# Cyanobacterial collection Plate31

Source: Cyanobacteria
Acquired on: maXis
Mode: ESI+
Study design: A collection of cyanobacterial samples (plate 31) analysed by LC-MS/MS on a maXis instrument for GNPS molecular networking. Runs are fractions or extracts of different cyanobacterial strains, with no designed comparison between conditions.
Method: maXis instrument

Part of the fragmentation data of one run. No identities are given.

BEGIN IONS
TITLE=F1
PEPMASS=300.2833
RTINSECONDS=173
169.1173 9
196.1285 7
219.0510 7
235.1711 6
246.1634 6
264.2338 6
264.8177 7
298.1262 6
298.1847 13
300.2793 100
END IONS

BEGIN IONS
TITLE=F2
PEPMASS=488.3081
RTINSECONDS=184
157.0124 41
196.0845 45
251.1245 93
319.2402 45
342.0541 42
413.2660 93
414.2668 53
424.4108 42
470.2900 100
471.1760 47
END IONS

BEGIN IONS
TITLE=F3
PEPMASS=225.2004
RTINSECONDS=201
95.0820 8
100.1150 8
133.9376 8
140.9248 7
143.1192 7
149.0941 7
179.1296 7
195.1041 9
195.1354 10
225.1970 100
END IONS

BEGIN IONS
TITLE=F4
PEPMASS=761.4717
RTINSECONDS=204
287.1132 72
336.2513 73
357.1752 100
368.2292 85
388.2247 94
397.1814 85
419.1538 77
427.3173 76
430.1236 72
578.3727 99
END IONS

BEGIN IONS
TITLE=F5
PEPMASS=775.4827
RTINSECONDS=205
135.0041 4
164.0366 4
388.2284 8
389.2295 6
573.9506 4
614.4096 4
669.3922 6
682.2861 4
762.8545 4
775.4731 100
END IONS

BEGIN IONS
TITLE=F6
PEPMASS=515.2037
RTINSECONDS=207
171.9843 3
190.9458 3
208.9897 3
269.0921 100
270.0957 11
270.8902 3
271.0876 37
272.0923 8
391.1563 3
498.3801 3
END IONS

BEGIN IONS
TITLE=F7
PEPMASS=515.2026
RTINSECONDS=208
269.0919 100
270.0939 13
271.0889 24
272.0907 2
END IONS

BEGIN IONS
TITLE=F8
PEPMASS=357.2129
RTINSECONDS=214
107.9681 70
130.0646 71
139.0438 100
141.9406 63
153.0228 68
157.1039 89
296.2394 77
299.6886 64
334.8626 71
355.1919 98
END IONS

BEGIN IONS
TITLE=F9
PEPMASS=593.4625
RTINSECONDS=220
106.0247 4
234.7426 4
290.2096 7
299.8918 5
308.2185 100
309.2210 28
310.2216 10
317.1750 4
317.2017 4
449.6619 5
END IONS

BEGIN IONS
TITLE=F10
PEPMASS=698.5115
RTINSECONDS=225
116.1045 11
240.1556 9
280.9254 9
290.2065 12
301.0511 11
308.2202 100
309.2277 28
376.1721 10
409.2476 13
413.2585 18
END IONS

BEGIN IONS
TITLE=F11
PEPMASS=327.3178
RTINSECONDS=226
110.0375 8
130.1553 13
136.1257 8
142.1003 9
179.1060 9
198.1599 100
199.1633 13
237.0932 13
275.2004 8
291.2014 9
END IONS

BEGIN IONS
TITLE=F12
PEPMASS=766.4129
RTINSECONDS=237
149.0440 10
170.1177 7
288.1905 10
300.0597 7
300.9193 7
352.1914 72
353.1915 20
437.1964 100
438.1993 31
453.1610 7
END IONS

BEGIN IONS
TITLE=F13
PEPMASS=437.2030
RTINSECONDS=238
126.0555 42
145.1042 43
162.1049 44
209.1129 40
223.1818 74
239.1632 100
291.1495 46
326.2071 42
367.6889 65
433.1995 41
END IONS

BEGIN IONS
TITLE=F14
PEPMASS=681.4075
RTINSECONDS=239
149.0455 5
231.2063 4
288.1927 20
290.2056 4
338.2025 4
352.0964 5
352.1909 100
353.1949 16
354.1890 9
355.1943 5
END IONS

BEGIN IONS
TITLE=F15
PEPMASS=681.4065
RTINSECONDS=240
288.1949 20
303.1192 10
352.1902 100
353.1928 28
354.1880 11
355.1960 18
399.2148 9
463.1282 9
465.2576 12
523.3021 9
END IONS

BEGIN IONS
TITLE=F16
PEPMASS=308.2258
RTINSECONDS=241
107.9702 18
153.0919 16
154.1476 18
201.1723 18
206.0997 17
239.1645 100
240.1611 21
269.1399 17
291.2082 18
306.2029 17
END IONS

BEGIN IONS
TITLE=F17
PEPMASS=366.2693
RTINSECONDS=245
111.1088 36
148.0291 33
201.2083 30
227.1089 30
229.1259 30
239.1659 54
244.1717 30
263.1620 100
318.2404 40
336.2639 36
END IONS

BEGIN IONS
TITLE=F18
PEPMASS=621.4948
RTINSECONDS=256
205.0183 8
319.1120 9
319.2400 11
322.2366 100
323.2409 19
324.1625 8
324.2387 10
334.2351 11
438.1860 9
617.8290 10
END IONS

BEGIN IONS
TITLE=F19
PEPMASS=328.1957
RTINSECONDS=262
106.0262 12
142.0856 16
209.1905 19
210.1848 14
218.1120 16
234.1418 12
296.2576 100
297.2580 20
310.2361 23
326.1717 14
END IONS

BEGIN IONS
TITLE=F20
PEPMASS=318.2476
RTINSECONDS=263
116.0549 8
146.0623 8
164.0593 7
175.1459 7
207.0973 7
237.1449 10
239.1608 100
240.1631 40
291.2179 9
311.1442 10
END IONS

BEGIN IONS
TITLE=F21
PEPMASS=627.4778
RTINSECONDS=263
218.1106 9
321.1512 7
322.2353 100
323.2379 34
328.1877 88
328.2233 56
329.1963 19
329.2273 23
330.1950 12
413.2683 11
END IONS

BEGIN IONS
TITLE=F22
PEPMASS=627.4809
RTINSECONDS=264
304.2256 6
320.2201 6
322.2345 100
323.2371 20
328.1879 63
328.2229 71
329.1945 21
329.2296 13
413.2615 18
414.2728 10
END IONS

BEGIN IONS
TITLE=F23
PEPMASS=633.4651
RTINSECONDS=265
322.2321 32
323.2388 14
328.1880 84
328.2238 100
329.1889 17
329.2270 38
334.2355 8
336.2499 15
337.1027 7
366.2619 7
END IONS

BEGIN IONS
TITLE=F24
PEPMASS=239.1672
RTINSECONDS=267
151.1007 13
152.0858 12
164.0822 13
194.1238 13
197.0658 12
223.1671 21
234.2331 13
234.7878 13
235.8930 13
237.1825 100
END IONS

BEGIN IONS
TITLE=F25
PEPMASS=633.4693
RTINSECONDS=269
106.0268 2
218.1171 3
322.2337 2
328.1900 67
328.2246 100
329.1900 18
329.2289 30
330.1974 3
330.2301 4
336.2531 2
END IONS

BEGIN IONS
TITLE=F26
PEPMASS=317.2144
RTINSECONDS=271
119.0894 9
183.9570 9
214.9267 10
237.1793 16
239.1612 100
240.1663 31
277.2253 9
300.6820 9
301.2344 10
315.1928 20
END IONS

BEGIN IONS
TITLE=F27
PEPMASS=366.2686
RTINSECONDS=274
152.0636 18
153.0755 17
219.1327 29
238.1212 13
239.0988 12
263.1624 28
264.1678 12
328.2191 17
350.2299 100
351.2312 15
END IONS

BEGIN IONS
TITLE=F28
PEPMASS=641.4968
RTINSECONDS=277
322.2409 17
328.1847 26
328.2188 32
331.7485 13
332.2243 27
336.2496 100
337.2572 22
338.2213 12
350.2285 19
531.9468 16
END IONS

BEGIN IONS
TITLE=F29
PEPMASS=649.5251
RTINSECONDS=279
322.2335 71
323.2280 13
328.2186 10
336.2510 100
337.2551 28
350.2248 27
352.2391 11
353.1121 37
355.1032 10
414.2707 12
END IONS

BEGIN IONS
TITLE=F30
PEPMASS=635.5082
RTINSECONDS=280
292.2202 13
310.2367 15
322.2345 73
323.2334 22
332.2170 14
336.2495 100
337.2492 31
338.2533 14
339.1812 14
352.2471 12
END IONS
